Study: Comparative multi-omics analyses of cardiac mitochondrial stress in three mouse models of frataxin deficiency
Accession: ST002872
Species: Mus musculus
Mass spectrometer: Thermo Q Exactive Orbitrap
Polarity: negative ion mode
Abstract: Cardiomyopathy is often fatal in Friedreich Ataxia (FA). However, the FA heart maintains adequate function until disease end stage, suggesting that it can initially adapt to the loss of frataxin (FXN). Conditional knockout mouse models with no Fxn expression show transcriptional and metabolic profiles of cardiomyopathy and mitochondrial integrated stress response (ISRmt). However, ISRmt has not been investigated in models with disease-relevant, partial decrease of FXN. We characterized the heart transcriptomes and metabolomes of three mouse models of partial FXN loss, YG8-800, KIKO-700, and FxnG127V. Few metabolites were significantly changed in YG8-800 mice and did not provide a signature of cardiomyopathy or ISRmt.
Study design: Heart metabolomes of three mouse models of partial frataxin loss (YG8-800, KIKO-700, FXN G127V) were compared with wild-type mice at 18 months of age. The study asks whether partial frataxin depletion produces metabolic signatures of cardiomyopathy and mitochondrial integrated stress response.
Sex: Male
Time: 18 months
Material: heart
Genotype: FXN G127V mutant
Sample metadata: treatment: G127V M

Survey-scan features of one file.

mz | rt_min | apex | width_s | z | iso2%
138.031 | 10.63 | 5.3e4 | 5 | - | -
101.072 | 10.63 | 5.1e4 | 13 | - | -
507.088 | 10.63 | 4.6e4 | 9 | - | -
112.083 | 10.63 | 3.1e4 | 11 | - | -
227.065 | 10.65 | 7.4e4 | 13 | - | -
130.042 | 10.65 | 5.6e4 | 417 | - | -
200.997 | 10.65 | 2.8e4 | 11 | - | -
190.026 | 10.65 | 2.7e4 | 51 | - | -
170.046 | 10.67 | 7.9e4 | 416 | - | -
177.019 | 10.67 | 5.1e4 | 179 | - | -
83.025 | 10.67 | 4.2e4 | 59 | - | -
185.082 | 10.67 | 3.4e4 | 53 | - | -
433.113 | 10.67 | 3.3e4 | 10 | - | -
181.062 | 10.67 | 3.3e4 | 10 | - | -
164.000 | 10.67 | 2.4e4 | 5 | - | -
131.053 | 10.67 | 2.4e4 | 16 | - | -
127.998 | 10.67 | 2.2e4 | 6 | - | -
112.048 | 10.69 | 4.6e4 | 23 | - | -
163.003 | 10.69 | 3.1e4 | 13 | - | -
202.026 | 10.69 | 2.8e4 | 19 | - | -
572.079 | 10.69 | 2.8e4 | 6 | - | -
113.989 | 10.69 | 1.8e4 | 13 | - | -
521.033 | 10.71 | 1.1e5 | 8 | - | -
771.061 | 10.71 | 6.5e4 | 6 | - | -
646.048 | 10.71 | 6.1e4 | 8 | - | -
163.015 | 10.71 | 4.0e4 | 153 | - | -
896.075 | 10.71 | 3.9e4 | 7 | - | -
536.998 | 10.71 | 2.5e4 | 5 | - | -
221.984 | 10.71 | 1.9e4 | 7 | - | -
181.091 | 10.71 | 1.8e4 | 7 | - | -
432.129 | 10.73 | 1.0e5 | 7 | - | -
273.000 | 10.73 | 6.6e4 | 18 | - | -
128.031 | 10.73 | 4.3e4 | 6 | - | -
125.047 | 10.73 | 2.7e4 | 101 | - | -
425.568 | 10.73 | 2.5e4 | 11 | - | -
123.045 | 10.73 | 2.5e4 | 10 | - | -
151.998 | 10.73 | 2.4e4 | 11 | - | -
175.051 | 10.73 | 1.9e4 | 10 | - | -
183.035 | 10.75 | 7.4e4 | 11 | - | -
418.000 | 10.75 | 4.3e4 | 5 | - | -
173.045 | 10.75 | 3.2e4 | 25 | - | -
156.991 | 10.75 | 2.7e4 | 16 | - | -
328.963 | 10.75 | 2.7e4 | 5 | - | -
272.007 | 10.75 | 2.4e4 | 5 | - | -
286.978 | 10.75 | 2.2e4 | 6 | - | -
203.020 | 10.75 | 2.2e4 | 5 | - | -
335.095 | 10.75 | 2.1e4 | 14 | - | -
165.055 | 10.75 | 1.9e4 | 10 | - | -
256.236 | 10.75 | 1.7e4 | 14 | - | -
308.099 | 10.77 | 9.6e4 | 10 | - | -
183.963 | 10.77 | 8.6e4 | 16 | - | -
208.986 | 10.77 | 6.5e4 | 21 | - | -
912.129 | 10.77 | 6.5e4 | 6 | - | -
294.993 | 10.77 | 4.1e4 | 21 | - | -
80.965 | 10.77 | 3.4e4 | 10 | - | -
934.110 | 10.77 | 3.1e4 | 5 | - | -
148.015 | 10.77 | 2.9e4 | 10 | - | -
73.569 | 10.77 | 2.7e4 | 10 | - | -
216.993 | 10.77 | 2.5e4 | 20 | - | -
176.046 | 10.77 | 2.0e4 | 12 | - | -
406.120 | 10.79 | 8.5e4 | 7 | - | -
297.972 | 10.79 | 8.4e4 | 12 | - | -
122.976 | 10.79 | 6.2e4 | 16 | - | -
110.976 | 10.79 | 6.0e4 | 10 | - | -
131.041 | 10.79 | 5.1e4 | 5 | - | -
176.981 | 10.79 | 4.9e4 | 27 | - | -
242.034 | 10.79 | 4.1e4 | 7 | - | -
217.083 | 10.79 | 3.0e4 | 6 | - | -
234.098 | 10.79 | 2.1e4 | 11 | - | -
76.012 | 10.79 | 2.0e4 | 11 | - | -
166.029 | 10.81 | 9.5e4 | 15 | - | -
294.083 | 10.81 | 7.7e4 | 10 | - | -
140.072 | 10.81 | 6.4e4 | 25 | - | -
343.091 | 10.81 | 5.0e4 | 10 | - | -
201.077 | 10.81 | 5.0e4 | 9 | - | -
231.098 | 10.81 | 4.9e4 | 19 | - | -
189.005 | 10.81 | 4.5e4 | 14 | - | -
137.892 | 10.81 | 4.2e4 | 12 | - | -
162.041 | 10.81 | 3.8e4 | 17 | - | -
305.064 | 10.81 | 3.5e4 | 19 | - | -
235.953 | 10.81 | 3.2e4 | 12 | - | -
140.986 | 10.81 | 3.1e4 | 21 | - | -
104.043 | 10.81 | 2.6e4 | 56 | - | -
110.001 | 10.81 | 2.4e4 | 14 | - | -
214.012 | 10.81 | 2.4e4 | 11 | - | -
206.030 | 10.81 | 2.3e4 | 20 | - | -
203.092 | 10.81 | 2.2e4 | 5 | - | -
169.050 | 10.81 | 1.9e4 | 12 | - | -
168.066 | 10.81 | 1.9e4 | 11 | - | -
191.010 | 10.81 | 1.6e4 | 10 | - | -
163.025 | 10.83 | 1.2e5 | 27 | - | -
311.038 | 10.83 | 1.1e5 | 11 | - | -
192.023 | 10.83 | 8.6e4 | 26 | - | -
300.039 | 10.83 | 7.7e4 | 27 | - | -
116.972 | 10.83 | 7.6e4 | 25 | - | -
809.097 | 10.83 | 7.6e4 | 14 | 1 | -
142.998 | 10.83 | 7.1e4 | 20 | - | -
169.020 | 10.83 | 7.0e4 | 11 | - | -
132.043 | 10.83 | 6.1e4 | 12 | - | -
264.109 | 10.83 | 5.4e4 | 12 | - | -
154.026 | 10.83 | 4.7e4 | 38 | - | -
425.048 | 10.83 | 4.3e4 | 7 | - | -
187.061 | 10.83 | 3.0e4 | 21 | - | -
172.001 | 10.83 | 2.5e4 | 9 | - | -
285.061 | 10.83 | 2.1e4 | 5 | - | -
331.072 | 10.85 | 1.1e5 | 15 | - | -
662.602 | 10.85 | 8.6e4 | 9 | - | -
229.083 | 10.85 | 8.4e4 | 16 | - | -
348.087 | 10.85 | 6.5e4 | 14 | - | -
993.653 | 10.85 | 5.7e4 | 7 | - | -
184.061 | 10.85 | 5.5e4 | 61 | - | -
258.065 | 10.85 | 5.4e4 | 10 | - | -
226.012 | 10.85 | 5.4e4 | 20 | - | -
73.570 | 10.85 | 5.0e4 | 9 | - | -
188.093 | 10.85 | 4.3e4 | 12 | - | -
204.015 | 10.85 | 4.0e4 | 20 | - | -
132.946 | 10.85 | 3.8e4 | 16 | - | -
98.036 | 10.85 | 3.7e4 | 63 | - | -
212.928 | 10.85 | 3.7e4 | 11 | - | -
118.969 | 10.85 | 3.2e4 | 22 | - | -
139.999 | 10.85 | 2.8e4 | 27 | - | -
231.027 | 10.85 | 2.2e4 | 9 | - | -
263.035 | 10.85 | 2.1e4 | 9 | - | -
95.025 | 10.87 | 1.1e5 | 23 | - | -
211.001 | 10.87 | 9.5e4 | 14 | - | -
275.054 | 10.87 | 9.0e4 | 14 | - | -
176.056 | 10.87 | 7.9e4 | 19 | - | -
192.958 | 10.87 | 7.2e4 | 22 | - | -
152.936 | 10.87 | 5.1e4 | 16 | - | -
423.051 | 10.87 | 5.0e4 | 7 | - | -
172.958 | 10.87 | 4.6e4 | 10 | - | -
103.004 | 10.87 | 4.5e4 | 21 | - | -
154.934 | 10.87 | 4.3e4 | 12 | - | -
257.054 | 10.87 | 3.4e4 | 10 | - | -
77.567 | 10.87 | 3.3e4 | 9 | - | -
277.051 | 10.87 | 3.0e4 | 11 | - | -
121.039 | 10.87 | 2.6e4 | 82 | - | -
160.025 | 10.87 | 2.4e4 | 28 | - | -
217.030 | 10.87 | 2.4e4 | 5 | - | -
188.056 | 10.87 | 2.3e4 | 15 | - | -
202.978 | 10.89 | 8.8e4 | 9 | - | -
286.912 | 10.89 | 7.4e4 | 11 | - | -
211.931 | 10.89 | 5.7e4 | 10 | - | -
215.033 | 10.89 | 5.5e4 | 15 | - | -
288.909 | 10.89 | 4.0e4 | 7 | - | -
282.065 | 10.89 | 3.6e4 | 11 | - | -
327.087 | 10.89 | 2.8e4 | 9 | - | -
242.103 | 10.89 | 2.0e4 | 9 | - | -
128.072 | 10.89 | 1.7e4 | 49 | - | -
94.990 | 10.91 | 1.1e5 | 26 | - | -
252.884 | 10.91 | 1.0e5 | 11 | - | -
152.996 | 10.91 | 1.0e5 | 36 | - | -
112.015 | 10.91 | 7.1e4 | 143 | - | -
172.830 | 10.91 | 5.6e4 | 17 | - | -
156.043 | 10.91 | 5.3e4 | 12 | - | -
128.040 | 10.91 | 4.5e4 | 15 | - | -
273.101 | 10.91 | 3.6e4 | 14 | - | -
144.870 | 10.91 | 3.5e4 | 9 | - | -
151.026 | 10.91 | 3.1e4 | 27 | - | -
243.098 | 10.91 | 2.8e4 | 12 | - | -
130.062 | 10.91 | 2.5e4 | 11 | - | -
203.056 | 10.91 | 2.5e4 | 6 | - | -
336.141 | 10.91 | 2.4e4 | 7 | - | -
138.982 | 10.91 | 2.4e4 | 23 | - | -
372.118 | 10.91 | 2.3e4 | 6 | - | -
168.005 | 10.91 | 2.2e4 | 16 | - | -
115.999 | 10.91 | 2.0e4 | 14 | - | -
180.041 | 10.91 | 2.0e4 | 41 | - | -
137.967 | 10.91 | 2.0e4 | 12 | - | -
237.124 | 10.93 | 1.1e5 | 17 | - | -
161.009 | 10.93 | 1.1e5 | 21 | - | -
154.869 | 10.93 | 1.0e5 | 12 | - | -
170.833 | 10.93 | 9.2e4 | 17 | - | -
168.914 | 10.93 | 6.8e4 | 16 | - | -
127.999 | 10.93 | 5.6e4 | 22 | - | -
168.836 | 10.93 | 5.5e4 | 17 | - | -
246.057 | 10.93 | 5.0e4 | 15 | - | -
132.900 | 10.93 | 5.0e4 | 23 | - | -
170.911 | 10.93 | 4.9e4 | 14 | - | -
189.077 | 10.93 | 3.6e4 | 17 | - | -
169.098 | 10.93 | 3.1e4 | 25 | - | -
307.023 | 10.93 | 2.9e4 | 6 | - | -
318.042 | 10.93 | 2.7e4 | 9 | - | -
116.983 | 10.93 | 2.7e4 | 31 | - | -
339.063 | 10.93 | 2.6e4 | 6 | - | -
244.023 | 10.93 | 2.3e4 | 11 | - | -
208.061 | 10.93 | 2.1e4 | 10 | - | -
321.130 | 10.95 | 8.5e4 | 10 | - | -
170.997 | 10.95 | 7.9e4 | 27 | - | -
140.012 | 10.95 | 6.9e4 | 7 | - | -
132.868 | 10.95 | 6.0e4 | 19 | - | -
272.007 | 10.95 | 4.3e4 | 7 | - | -
216.087 | 10.95 | 3.6e4 | 25 | - | -
305.025 | 10.95 | 3.1e4 | 6 | - | -
154.993 | 10.95 | 3.0e4 | 32 | - | -
155.010 | 10.95 | 2.9e4 | 92 | - | -
190.035 | 10.95 | 2.8e4 | 21 | - | -
293.176 | 10.95 | 2.6e4 | 11 | - | -
178.978 | 10.95 | 2.6e4 | 21 | - | -
194.955 | 10.95 | 2.5e4 | 18 | - | -
